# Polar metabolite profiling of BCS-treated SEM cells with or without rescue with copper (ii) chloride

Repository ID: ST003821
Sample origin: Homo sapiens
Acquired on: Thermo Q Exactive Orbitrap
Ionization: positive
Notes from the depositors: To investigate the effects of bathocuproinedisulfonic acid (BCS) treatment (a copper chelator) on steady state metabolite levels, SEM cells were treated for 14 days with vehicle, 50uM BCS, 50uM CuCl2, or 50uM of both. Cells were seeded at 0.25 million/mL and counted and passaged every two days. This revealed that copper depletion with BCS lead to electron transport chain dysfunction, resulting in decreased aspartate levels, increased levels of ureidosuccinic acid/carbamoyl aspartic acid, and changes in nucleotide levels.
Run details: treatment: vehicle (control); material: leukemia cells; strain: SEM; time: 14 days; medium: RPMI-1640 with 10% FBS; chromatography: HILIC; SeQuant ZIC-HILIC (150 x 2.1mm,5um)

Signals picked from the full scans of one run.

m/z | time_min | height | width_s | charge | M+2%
184.006 | 5.41 | 3.3e5 | 92 | - | -
409.940 | 5.41 | 2.8e5 | 22 | - | -
362.972 | 5.41 | 1.4e5 | 47 | - | -
434.332 | 5.41 | 8.2e4 | 15 | - | -
144.102 | 5.43 | 2.2e5 | 17 | - | -
809.893 | 5.43 | 1.8e5 | 26 | - | -
90.218 | 5.43 | 1.6e5 | 73 | - | -
234.144 | 5.43 | 1.3e5 | 17 | - | -
280.162 | 5.46 | 1.1e5 | 10 | - | -
165.091 | 5.46 | 7.7e4 | 17 | - | -
206.067 | 5.46 | 7.3e4 | 10 | - | -
145.061 | 5.48 | 8.2e4 | 17 | - | -
87.044 | 5.48 | 7.0e4 | 16 | - | -
330.007 | 5.50 | 1.0e5 | 32 | - | -
81.045 | 5.50 | 6.9e4 | 52 | - | -
140.107 | 5.53 | 1.3e5 | 17 | - | -
215.102 | 5.53 | 9.7e4 | 17 | - | -
352.018 | 5.55 | 3.9e5 | 13 | - | -
418.128 | 5.55 | 3.2e5 | 19 | - | -
350.985 | 5.55 | 2.5e5 | 45 | - | -
159.076 | 5.55 | 2.2e5 | 16 | - | -
397.979 | 5.55 | 1.2e5 | 16 | - | -
200.164 | 5.55 | 8.6e4 | 7 | - | -
115.075 | 5.55 | 8.1e4 | 6 | - | -
293.195 | 5.55 | 8.0e4 | 23 | - | -
102.091 | 5.55 | 6.4e4 | 26 | - | -
107.070 | 5.55 | 6.3e4 | 9 | - | -
169.061 | 5.58 | 1.4e5 | 15 | - | -
320.999 | 5.58 | 1.3e5 | 58 | - | -
279.093 | 5.58 | 1.1e5 | 71 | - | -
181.122 | 5.58 | 6.7e4 | 15 | - | -
459.974 | 5.60 | 9.6e4 | 36 | - | -
140.125 | 5.63 | 7.1e4 | 12 | - | -
133.099 | 5.63 | 6.6e4 | 12 | - | -
535.091 | 5.65 | 6.3e5 | 25 | - | -
418.120 | 5.65 | 2.6e5 | 13 | - | -
163.071 | 5.65 | 2.6e5 | 20 | - | -
392.983 | 5.65 | 1.6e5 | 83 | - | -
132.096 | 5.65 | 1.5e5 | 42 | - | -
141.123 | 5.65 | 9.8e4 | 12 | - | -
168.138 | 5.65 | 7.1e4 | 16 | - | -
169.019 | 5.65 | 6.4e4 | 17 | - | -
396.978 | 5.67 | 5.9e5 | 74 | - | -
90.108 | 5.67 | 4.8e5 | 71 | - | -
103.500 | 5.67 | 4.3e5 | 13 | - | -
90.219 | 5.67 | 1.3e5 | 35 | - | -
103.751 | 5.67 | 1.2e5 | 68 | - | -
172.097 | 5.67 | 7.2e4 | 15 | - | -
180.145 | 5.67 | 6.6e4 | 9 | - | -
428.020 | 5.70 | 2.5e5 | 60 | - | -
90.330 | 5.70 | 7.1e4 | 25 | - | -
113.060 | 5.70 | 7.1e4 | 12 | - | -
417.996 | 5.72 | 4.8e5 | 71 | - | -
792.945 | 5.72 | 1.4e5 | 67 | - | -
117.070 | 5.72 | 1.0e5 | 51 | - | -
413.911 | 5.75 | 1.4e5 | 16 | - | -
414.058 | 5.77 | 2.6e5 | 39 | - | -
410.993 | 5.77 | 1.1e5 | 31 | - | -
401.986 | 5.77 | 9.7e4 | 67 | - | -
235.169 | 5.77 | 8.3e4 | 15 | - | -
133.108 | 5.77 | 8.0e4 | 20 | - | -
380.962 | 5.80 | 4.1e5 | 70 | - | -
397.980 | 5.80 | 1.1e5 | 9 | - | -
215.066 | 5.82 | 8.2e5 | 15 | - | -
442.036 | 5.82 | 1.4e5 | 93 | - | -
415.077 | 5.82 | 1.0e5 | 10 | - | -
352.320 | 5.82 | 9.5e4 | 65 | - | -
403.003 | 5.84 | 2.8e5 | 9 | - | -
454.053 | 5.84 | 2.3e5 | 23 | - | -
309.126 | 5.84 | 1.7e5 | 12 | - | -
168.065 | 5.84 | 1.3e5 | 10 | - | -
274.092 | 5.84 | 1.1e5 | 12 | - | -
165.996 | 5.84 | 1.1e5 | 13 | - | -
133.086 | 5.84 | 7.0e4 | 13 | - | -
338.341 | 5.84 | 6.3e4 | 7 | - | -
125.096 | 5.84 | 6.3e4 | 17 | - | -
199.983 | 5.87 | 3.7e5 | 12 | - | -
213.087 | 5.87 | 3.5e5 | 38 | - | -
185.044 | 5.87 | 2.7e5 | 38 | - | -
259.092 | 5.87 | 2.1e5 | 23 | - | -
140.016 | 5.87 | 1.7e5 | 52 | - | -
672.827 | 5.87 | 1.6e5 | 9 | - | -
381.991 | 5.87 | 1.5e5 | 90 | - | -
569.171 | 5.87 | 1.4e5 | 42 | - | -
127.050 | 5.87 | 1.4e5 | 16 | - | -
199.071 | 5.87 | 1.3e5 | 16 | - | -
106.086 | 5.87 | 1.3e5 | 12 | - | -
188.128 | 5.87 | 1.0e5 | 71 | - | -
378.101 | 5.87 | 9.8e4 | 6 | - | -
235.154 | 5.87 | 7.8e4 | 7 | - | -
111.080 | 5.87 | 6.2e4 | 20 | - | -
491.982 | 5.89 | 6.5e5 | 141 | - | -
118.090 | 5.89 | 3.8e5 | 22 | 1 | 83
178.050 | 5.89 | 2.9e5 | 10 | - | -
353.005 | 5.89 | 2.8e5 | 36 | - | -
631.798 | 5.89 | 2.6e5 | 9 | - | -
227.055 | 5.89 | 2.2e5 | 10 | - | -
271.038 | 5.89 | 1.9e5 | 15 | - | -
245.065 | 5.89 | 1.7e5 | 19 | - | -
285.071 | 5.89 | 1.6e5 | 15 | - | -
302.989 | 5.89 | 1.6e5 | 52 | - | -
287.087 | 5.89 | 1.3e5 | 22 | - | -
199.108 | 5.89 | 1.2e5 | 15 | - | -
434.333 | 5.89 | 1.2e5 | 139 | - | -
283.092 | 5.89 | 1.1e5 | 23 | - | -
262.092 | 5.89 | 9.2e4 | 6 | - | -
220.081 | 5.89 | 9.0e4 | 9 | - | -
169.122 | 5.89 | 8.7e4 | 37 | - | -
123.013 | 5.89 | 7.5e4 | 12 | - | -
352.017 | 5.92 | 6.1e5 | 90 | - | -
153.042 | 5.92 | 4.0e5 | 51 | - | -
280.102 | 5.92 | 3.8e5 | 12 | - | -
350.002 | 5.92 | 3.6e5 | 87 | - | -
348.993 | 5.92 | 3.4e5 | 13 | - | -
346.978 | 5.92 | 3.4e5 | 17 | - | -
244.081 | 5.92 | 2.7e5 | 22 | - | -
273.108 | 5.92 | 2.4e5 | 43 | - | -
209.092 | 5.92 | 2.0e5 | 16 | - | -
150.001 | 5.92 | 1.6e5 | 44 | - | -
293.041 | 5.92 | 1.5e5 | 37 | - | -
122.006 | 5.92 | 1.3e5 | 64 | - | -
90.547 | 5.92 | 1.3e5 | 42 | - | -
697.015 | 5.92 | 1.3e5 | 12 | - | -
200.055 | 5.92 | 1.2e5 | 62 | - | -
280.162 | 5.92 | 1.1e5 | 81 | - | -
293.195 | 5.92 | 9.7e4 | 26 | - | -
244.053 | 5.92 | 9.0e4 | 65 | - | -
279.093 | 5.92 | 8.0e4 | 65 | - | -
338.018 | 5.92 | 7.9e4 | 17 | - | -
101.071 | 5.92 | 7.6e4 | 79 | - | -
132.066 | 5.92 | 6.6e4 | 15 | - | -
610.178 | 5.92 | 6.4e4 | 7 | - | -
204.086 | 5.94 | 4.9e5 | 43 | - | -
732.999 | 5.94 | 2.3e5 | 34 | - | -
142.086 | 5.94 | 1.4e5 | 143 | - | -
340.029 | 5.94 | 1.3e5 | 32 | - | -
188.092 | 5.94 | 1.2e5 | 41 | - | -
230.066 | 5.94 | 1.2e5 | 32 | - | -
214.099 | 5.94 | 1.2e5 | 31 | - | -
245.076 | 5.94 | 1.1e5 | 15 | - | -
252.997 | 5.94 | 1.1e5 | 130 | - | -
137.023 | 5.94 | 1.0e5 | 22 | - | -
328.010 | 5.94 | 9.7e4 | 51 | - | -
336.325 | 5.94 | 7.1e4 | 41 | - | -
319.019 | 5.97 | 7.3e5 | 37 | 1 | -
217.082 | 5.97 | 2.8e5 | 20 | - | -
154.097 | 5.97 | 2.1e5 | 16 | - | -
760.577 | 5.97 | 2.0e5 | 38 | - | -
131.081 | 5.97 | 1.9e5 | 25 | - | -
223.060 | 5.97 | 1.8e5 | 13 | - | -
141.123 | 5.97 | 1.4e5 | 20 | - | -
452.321 | 5.97 | 1.2e5 | 177 | - | -
271.095 | 5.97 | 1.1e5 | 50 | - | -
227.139 | 5.97 | 1.0e5 | 20 | - | -
276.195 | 5.97 | 1.0e5 | 56 | - | -
79.021 | 5.97 | 9.4e4 | 142 | - | -
177.055 | 5.97 | 7.7e4 | 12 | - | -
118.083 | 5.99 | 5.0e5 | 13 | - | -
155.034 | 5.99 | 4.6e5 | 43 | - | -
119.083 | 5.99 | 2.2e5 | 9 | - | -
680.473 | 5.99 | 2.1e5 | 57 | 1 | -
157.043 | 5.99 | 2.1e5 | 16 | - | -
127.073 | 5.99 | 1.8e5 | 15 | - | -
174.076 | 5.99 | 1.6e5 | 44 | - | -
193.134 | 5.99 | 1.2e5 | 99 | - | -
337.010 | 5.99 | 1.0e5 | 26 | - | -
94.065 | 5.99 | 9.6e4 | 78 | - | -
327.077 | 5.99 | 9.4e4 | 88 | - | -
81.045 | 5.99 | 7.8e4 | 71 | - | -
139.039 | 5.99 | 6.9e4 | 13 | - | -
133.101 | 5.99 | 6.6e4 | 10 | - | -
109.101 | 5.99 | 6.6e4 | 12 | - | -
339.025 | 6.01 | 5.8e5 | 37 | - | -
353.165 | 6.01 | 3.7e5 | 23 | - | -
139.112 | 6.01 | 1.7e5 | 101 | - | -
157.049 | 6.01 | 1.4e5 | 25 | - | -
347.152 | 6.01 | 1.4e5 | 20 | - | -
173.128 | 6.01 | 1.3e5 | 19 | - | -
363.026 | 6.01 | 1.2e5 | 38 | - | -
204.058 | 6.01 | 1.1e5 | 32 | - | -
734.001 | 6.01 | 1.1e5 | 37 | - | -
74.087 | 6.01 | 1.0e5 | 13 | - | -
151.112 | 6.01 | 9.5e4 | 68 | - | -
226.071 | 6.01 | 8.8e4 | 18 | - | -
136.076 | 6.01 | 8.5e4 | 88 | - | -
198.113 | 6.01 | 8.1e4 | 13 | - | -
180.146 | 6.01 | 7.9e4 | 20 | - | -
124.021 | 6.01 | 7.6e4 | 16 | - | -
161.107 | 6.01 | 6.7e4 | 13 | - | -
788.610 | 6.04 | 2.7e5 | 40 | 1 | -
182.190 | 6.04 | 1.1e5 | 20 | - | -
212.085 | 6.04 | 1.0e5 | 32 | - | -
198.185 | 6.04 | 1.0e5 | 84 | - | -
786.593 | 6.04 | 9.3e4 | 28 | - | -
394.169 | 6.04 | 8.3e4 | 10 | - | -
208.170 | 6.04 | 7.8e4 | 32 | - | -
119.092 | 6.04 | 7.5e4 | 19 | - | -
165.091 | 6.04 | 6.8e4 | 7 | - | -
162.076 | 6.06 | 5.3e5 | 25 | - | -
173.044 | 6.06 | 5.2e5 | 40 | - | -
